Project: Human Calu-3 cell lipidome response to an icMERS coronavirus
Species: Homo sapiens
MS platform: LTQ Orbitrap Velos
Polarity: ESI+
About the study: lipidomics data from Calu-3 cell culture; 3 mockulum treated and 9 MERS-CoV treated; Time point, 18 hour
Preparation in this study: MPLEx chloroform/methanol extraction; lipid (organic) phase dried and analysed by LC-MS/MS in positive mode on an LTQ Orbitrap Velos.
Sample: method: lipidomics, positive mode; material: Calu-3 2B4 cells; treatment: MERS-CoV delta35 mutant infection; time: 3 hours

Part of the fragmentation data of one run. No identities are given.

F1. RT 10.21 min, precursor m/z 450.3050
433.3618 <9.3> / 432.3143 <18.7> / 415.4838 <3.0> / 394.1631 <7.6> / 393.2661 <4.2> / 392.2748 <100.0> / 390.3134 <7.9> / 311.1813 <3.0>

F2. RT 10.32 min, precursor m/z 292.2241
275.1719 <100.0> / 274.1820 <30.9> / 257.1602 <14.9> / 239.1092 <4.0> / 193.9205 <4.2> / 170.0822 <9.6> / 166.1514 <6.5> / 156.0554 <8.0>

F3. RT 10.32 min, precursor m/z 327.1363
327.1366 <95.3> / 309.1479 <71.2> / 249.0904 <71.6> / 205.0856 <100.0> / 177.0543 <3.4> / 171.0436 <9.0> / 149.0592 <3.4> / 105.0331 <44.8> / 98.9837 <5.3> / 91.0537 <3.9>

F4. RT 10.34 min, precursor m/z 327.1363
309.1482 <100.0> / 308.2836 <3.0> / 267.0988 <3.2> / 255.2294 <3.8> / 250.9858 <12.0> / 249.0552 <29.2> / 205.0273 <91.6> / 104.9562 <19.4>

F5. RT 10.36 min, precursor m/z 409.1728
392.2677 <50.5> / 391.3058 <100.0> / 390.4300 <6.8> / 377.2578 <5.5> / 374.3040 <20.4> / 363.3191 <14.2> / 356.3119 <9.7> / 349.1043 <20.4> / 321.3031 <7.1> / 309.1242 <5.6>

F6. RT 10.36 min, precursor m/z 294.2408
294.2401 <100.0> / 277.2154 <72.8> / 259.2051 <18.3> / 249.2204 <8.6> / 241.1944 <8.0> / 193.1584 <6.4> / 187.1477 <8.0> / 179.1426 <6.9> / 135.1165 <8.2> / 121.1009 <9.7>

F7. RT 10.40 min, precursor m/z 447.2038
430.3693 <13.8> / 429.2202 <7.1> / 392.1498 <5.9> / 391.1433 <100.0> / 354.2563 <4.5> / 353.1873 <71.4> / 335.1015 <4.2> / 297.0743 <4.0> / 289.2069 <8.2> / 141.1089 <5.2>

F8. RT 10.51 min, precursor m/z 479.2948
462.3534 <81.3> / 461.3256 <100.0> / 423.3188 <35.2> / 422.3521 <11.1> / 421.4200 <26.4> / 419.2908 <23.1> / 397.3060 <7.9> / 395.2471 <7.8> / 392.2976 <70.1> / 379.0625 <9.6>

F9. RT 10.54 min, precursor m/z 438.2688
438.2651 <100.0> / 393.2565 <54.2> / 375.2454 <28.4> / 337.2306 <62.3> / 309.1990 <31.9> / 228.2147 <18.0> / 227.2112 <20.0> / 211.1886 <34.3> / 210.1850 <32.4> / 128.9533 <14.8>

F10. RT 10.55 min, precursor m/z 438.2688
421.2341 <100.0> / 420.4606 <14.4> / 393.2829 <30.9> / 392.3363 <3.7> / 337.2418 <9.4> / 318.2726 <6.2> / 211.1775 <3.2>

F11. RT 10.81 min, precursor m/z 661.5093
643.5989 <58.0> / 587.6057 <4.7> / 549.5676 <5.5> / 522.4615 <100.0> / 474.4839 <18.1>

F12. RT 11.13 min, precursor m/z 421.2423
376.2581 <100.0> / 375.2510 <26.4> / 337.1849 <3.5> / 321.1413 <3.5> / 291.1929 <70.8> / 253.1288 <5.2> / 236.1252 <3.5> / 235.1182 <5.5>

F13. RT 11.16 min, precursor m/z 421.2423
376.3167 <14.3> / 375.3075 <7.7> / 337.2232 <19.1> / 319.1862 <100.0>

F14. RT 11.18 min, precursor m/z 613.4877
604.7550 <29.4> / 596.3915 <44.9> / 595.3153 <32.1> / 577.6166 <11.1> / 570.2958 <13.7> / 554.3901 <13.0> / 553.3693 <30.9> / 358.1890 <15.5> / 357.1197 <23.3> / 318.2821 <100.0>

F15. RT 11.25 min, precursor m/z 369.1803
369.1826 <45.9> / 327.0772 <41.6> / 313.1197 <100.0> / 227.0471 <15.5> / 206.9765 <22.5> / 164.9282 <14.8> / 149.0589 <19.9> / 140.9889 <13.1> / 128.9541 <28.8> / 100.1110 <22.4>

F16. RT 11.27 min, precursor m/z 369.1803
352.2458 <12.0> / 351.1943 <68.4> / 333.3364 <16.2> / 327.2693 <8.8> / 323.3165 <12.3> / 313.1642 <100.0> / 309.2542 <24.4> / 297.3270 <8.9> / 295.1458 <14.1> / 270.2664 <18.1>

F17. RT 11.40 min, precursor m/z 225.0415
211.0522 <6.9> / 208.9953 <72.1> / 208.2541 <13.9> / 207.0999 <100.0> / 189.2047 <10.1> / 179.1641 <15.6> / 137.1216 <7.8> / 123.0452 <7.8> / 111.1284 <8.3> / 105.0091 <46.2>

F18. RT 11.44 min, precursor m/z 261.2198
243.2532 <100.0> / 233.2151 <6.6> / 177.1492 <8.2> / 173.1372 <6.9> / 163.1282 <18.6> / 161.1036 <7.8> / 149.1157 <13.7> / 147.0909 <5.7> / 135.0623 <10.0> / 121.0554 <5.7>

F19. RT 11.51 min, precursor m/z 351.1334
351.1337 <27.9> / 248.1290 <100.0> / 247.1370 <15.8> / 246.1336 <7.8> / 174.1106 <9.7> / 172.1150 <13.2> / 144.1019 <8.1>

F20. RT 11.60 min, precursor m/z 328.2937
326.2043 <7.2> / 310.3072 <4.7> / 292.2238 <100.0> / 245.9081 <4.6> / 226.8847 <8.5> / 208.1196 <6.3> / 207.1174 <4.9> / 195.0350 <4.3> / 105.0330 <6.7> / 98.9841 <8.3>

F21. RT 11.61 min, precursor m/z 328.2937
328.2899 <14.4> / 311.1876 <46.6> / 310.2117 <78.8> / 296.2021 <9.6> / 292.2271 <100.0> / 252.9536 <24.4> / 251.0547 <10.7> / 209.0353 <61.0> / 208.0889 <19.7> / 207.0734 <10.0>

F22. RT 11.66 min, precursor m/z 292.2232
275.2079 <100.0> / 274.1794 <88.3> / 257.1604 <36.5> / 250.1561 <53.6> / 249.1567 <38.2> / 239.2165 <14.9> / 236.1003 <15.6> / 232.9206 <14.8> / 204.0269 <15.2> / 131.0405 <20.6>

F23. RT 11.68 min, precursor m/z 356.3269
356.3308 <44.0> / 318.2393 <100.0> / 267.9976 <49.2> / 221.0932 <46.2> / 184.1183 <38.5> / 163.1489 <34.4>

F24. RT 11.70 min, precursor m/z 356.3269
339.2591 <40.6> / 338.2680 <100.0> / 324.3314 <15.2> / 318.3608 <31.4> / 310.3576 <11.1> / 297.9110 <11.6> / 296.1858 <19.5> / 282.2183 <15.7> / 269.0196 <11.6> / 103.0334 <12.2>

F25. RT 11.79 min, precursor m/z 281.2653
264.2692 <100.0> / 263.2979 <63.7> / 246.2285 <39.4> / 245.2640 <26.0> / 221.2321 <3.1>

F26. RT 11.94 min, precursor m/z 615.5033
599.5844 <36.8> / 598.5167 <49.8> / 597.5576 <52.5> / 557.2881 <27.1> / 556.1696 <31.5> / 555.2969 <21.0> / 531.3085 <28.8> / 320.2262 <100.0> / 319.2556 <23.7> / 318.3352 <54.1>

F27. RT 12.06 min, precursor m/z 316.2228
299.1811 <50.0> / 298.2170 <100.0> / 289.2946 <20.4> / 280.1888 <13.3> / 275.0815 <16.3> / 274.3075 <14.4> / 272.1067 <26.6> / 271.3315 <16.7> / 241.1748 <12.6> / 232.1330 <18.6>

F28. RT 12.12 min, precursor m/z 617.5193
608.5563 <24.5> / 601.2903 <29.8> / 600.3501 <100.0> / 599.4318 <82.6> / 559.4637 <38.3> / 558.7182 <38.9> / 541.8323 <36.2> / 532.1421 <82.8> / 437.2876 <31.1> / 320.3067 <31.3>

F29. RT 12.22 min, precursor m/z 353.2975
336.3122 <36.7> / 335.2938 <100.0> / 325.2499 <11.7> / 318.3405 <20.6> / 317.2625 <10.2> / 307.3015 <10.1> / 293.2173 <15.8> / 291.2388 <9.4> / 281.2340 <14.7> / 261.2566 <10.5>

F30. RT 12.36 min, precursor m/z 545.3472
536.7140 <15.0> / 527.5146 <100.0> / 510.4886 <16.1> / 501.3817 <13.5> / 489.2957 <19.1> / 488.2023 <26.4> / 487.2306 <16.5> / 485.3358 <14.4> / 464.3831 <13.8> / 263.2032 <13.1>

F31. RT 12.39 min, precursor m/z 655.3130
655.3143 <33.0> / 599.2520 <100.0> / 543.1895 <97.8> / 487.1269 <10.6> / 369.1817 <41.2> / 313.1193 <25.3> / 283.1089 <8.0> / 181.0256 <5.9>

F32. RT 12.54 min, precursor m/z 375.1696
375.1714 <98.3> / 319.1087 <100.0> / 263.0464 <26.1>

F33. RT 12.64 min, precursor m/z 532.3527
515.4914 <9.9> / 487.3152 <100.0> / 431.2319 <25.2>

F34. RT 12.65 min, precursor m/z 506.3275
489.3032 <13.1> / 433.2402 <48.3> / 432.2378 <14.4> / 377.1771 <100.0> / 376.1747 <60.7> / 375.1721 <11.0> / 321.1146 <5.3> / 320.1112 <7.7> / 164.9208 <5.0> / 128.9534 <5.1>

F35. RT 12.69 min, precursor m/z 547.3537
530.4217 <23.2> / 529.3210 <49.2> / 503.2682 <7.5> / 491.2269 <7.0> / 489.4377 <5.9> / 488.3823 <10.1> / 487.2293 <100.0> / 449.2778 <14.2> / 362.2657 <53.6> / 249.9310 <6.1>

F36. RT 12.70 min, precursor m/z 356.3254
318.2397 <100.0> / 310.1890 <6.3> / 293.0823 <4.3> / 267.9968 <4.8> / 242.8670 <4.1> / 234.1212 <12.6> / 233.1159 <4.9> / 144.9273 <4.0> / 128.9524 <6.0> / 101.0567 <4.1>

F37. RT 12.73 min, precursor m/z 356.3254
339.1130 <29.6> / 338.1865 <47.3> / 320.3111 <10.1> / 319.2392 <7.8> / 318.2333 <100.0> / 310.2483 <15.8> / 300.1998 <10.6> / 296.2203 <9.1> / 256.1702 <6.4> / 234.1217 <14.7>

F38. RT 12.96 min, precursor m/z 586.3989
569.3539 <100.0> / 568.4010 <25.7> / 545.2712 <13.9> / 528.4661 <9.0> / 527.2590 <9.3> / 526.3085 <35.8> / 487.3750 <39.5> / 387.3041 <9.6> / 307.0497 <7.9> / 195.0177 <9.1>

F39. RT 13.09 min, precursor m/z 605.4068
547.3754 <100.0> / 546.4053 <17.3> / 545.4879 <3.1> / 509.3872 <6.9> / 265.2197 <4.7>

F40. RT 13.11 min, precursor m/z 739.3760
722.4788 <19.1> / 721.4532 <28.6> / 681.5392 <15.1> / 679.4816 <15.0> / 654.2587 <10.0> / 641.4940 <24.7> / 545.3966 <100.0> / 531.3612 <17.2> / 493.5845 <10.4> / 252.9995 <30.2>

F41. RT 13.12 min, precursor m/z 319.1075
319.1086 <64.5> / 263.0462 <100.0>

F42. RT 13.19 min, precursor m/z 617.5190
602.3179 <3.2> / 600.5835 <21.7> / 599.7064 <13.1> / 559.4764 <25.0> / 557.7004 <3.9> / 545.4986 <6.2> / 533.3742 <4.6> / 532.2809 <16.5> / 320.3004 <100.0>

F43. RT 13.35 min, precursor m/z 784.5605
767.6660 <100.0> / 766.5879 <92.5> / 725.6119 <41.7> / 724.6708 <55.2> / 585.3931 <50.0> / 487.4430 <40.0> / 298.3118 <88.4> / 297.3040 <74.5> / 296.3583 <75.1> / 280.3046 <74.4>

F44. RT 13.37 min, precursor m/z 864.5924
864.5811 <43.7> / 847.7416 <31.5> / 846.7936 <61.4> / 806.6754 <56.4> / 777.6783 <25.4> / 679.6168 <100.0> / 580.3840 <19.3> / 567.2725 <49.6> / 531.3168 <58.8> / 509.2875 <29.6>

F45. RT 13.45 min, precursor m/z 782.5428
765.5444 <4.1> / 764.5048 <16.2> / 531.3245 <4.8> / 486.8965 <3.3> / 296.2107 <100.0> / 279.1971 <10.1> / 278.2267 <3.8> / 261.2269 <3.5>

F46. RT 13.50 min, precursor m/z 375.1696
375.1714 <57.8> / 319.1086 <100.0> / 263.0463 <46.2>

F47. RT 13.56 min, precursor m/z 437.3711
420.3931 <72.4> / 419.4434 <100.0> / 402.3722 <61.0> / 392.3036 <4.6> / 385.3935 <6.3> / 384.3796 <11.8> / 367.4102 <3.0>

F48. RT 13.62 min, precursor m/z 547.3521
539.0770 <4.4> / 538.3207 <17.4> / 530.3780 <14.2> / 529.3328 <17.6> / 488.2612 <11.7> / 487.2776 <100.0> / 475.2908 <4.4> / 449.2825 <3.9> / 362.2766 <9.4> / 251.7335 <3.4>

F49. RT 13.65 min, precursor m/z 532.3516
488.3001 <3.3> / 432.2370 <29.5> / 431.2331 <7.6> / 376.1744 <100.0> / 375.1712 <53.2> / 339.2884 <4.4> / 320.1116 <9.8> / 319.1096 <8.4> / 195.0024 <11.9>

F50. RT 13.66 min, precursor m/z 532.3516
516.4473 <3.4> / 488.3807 <100.0> / 487.4449 <16.1> / 432.3008 <21.7> / 431.3069 <7.1>

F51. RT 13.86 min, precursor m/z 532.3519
515.4295 <8.4> / 487.3605 <100.0> / 431.2629 <25.7>

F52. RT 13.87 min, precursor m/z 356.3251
351.1307 <100.0> / 194.2414 <92.8> / 167.0152 <89.6> / 162.0046 <91.7> / 91.9655 <93.2>

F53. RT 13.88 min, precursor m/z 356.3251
339.2011 <24.0> / 338.2003 <100.0> / 320.3580 <24.6> / 318.3357 <14.3> / 310.3207 <13.7> / 300.1409 <9.3> / 284.1413 <14.9> / 282.2607 <11.3> / 267.0534 <10.1> / 234.0465 <17.2>

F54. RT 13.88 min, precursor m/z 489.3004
433.2397 <33.7> / 432.2367 <9.3> / 377.1772 <100.0> / 376.1747 <65.7> / 375.1720 <10.8> / 321.1144 <7.8> / 320.1115 <6.1> / 319.1093 <3.5>

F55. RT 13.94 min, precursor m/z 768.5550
670.4689 <3.8> / 489.3020 <16.8> / 488.2989 <20.6> / 487.2946 <7.0> / 433.2396 <49.4> / 432.2364 <81.2> / 431.2331 <31.8> / 377.1772 <44.6> / 376.1743 <100.0> / 375.1708 <57.5>

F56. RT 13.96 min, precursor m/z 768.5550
489.3419 <90.8> / 488.3418 <100.0> / 487.3005 <43.9> / 433.2590 <18.9> / 432.2491 <28.5> / 431.2732 <15.1> / 376.1917 <6.9> / 375.1685 <4.1> / 281.3373 <3.4>

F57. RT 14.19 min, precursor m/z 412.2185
369.2292 <14.6> / 357.1714 <4.6> / 356.1755 <100.0> / 355.1694 <34.5> / 313.1710 <6.9>

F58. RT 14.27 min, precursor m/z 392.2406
392.2436 <100.0> / 374.2414 <4.3> / 364.2496 <1.6> / 308.1861 <51.4> / 307.1835 <35.1> / 306.1794 <10.1> / 290.1770 <2.1>

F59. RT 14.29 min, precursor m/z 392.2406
374.2461 <85.1> / 364.2528 <4.2> / 363.2807 <4.0> / 309.1321 <9.9> / 308.1636 <89.9> / 307.1577 <100.0> / 306.1635 <29.4> / 290.1543 <16.7> / 289.1212 <8.1>

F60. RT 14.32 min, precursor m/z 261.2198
243.1883 <100.0> / 233.1921 <7.2> / 191.0301 <33.4> / 187.1961 <7.6> / 177.1531 <11.1> / 175.1513 <5.3> / 163.1332 <19.6> / 161.1525 <7.1> / 149.1075 <11.2> / 135.1034 <6.7>
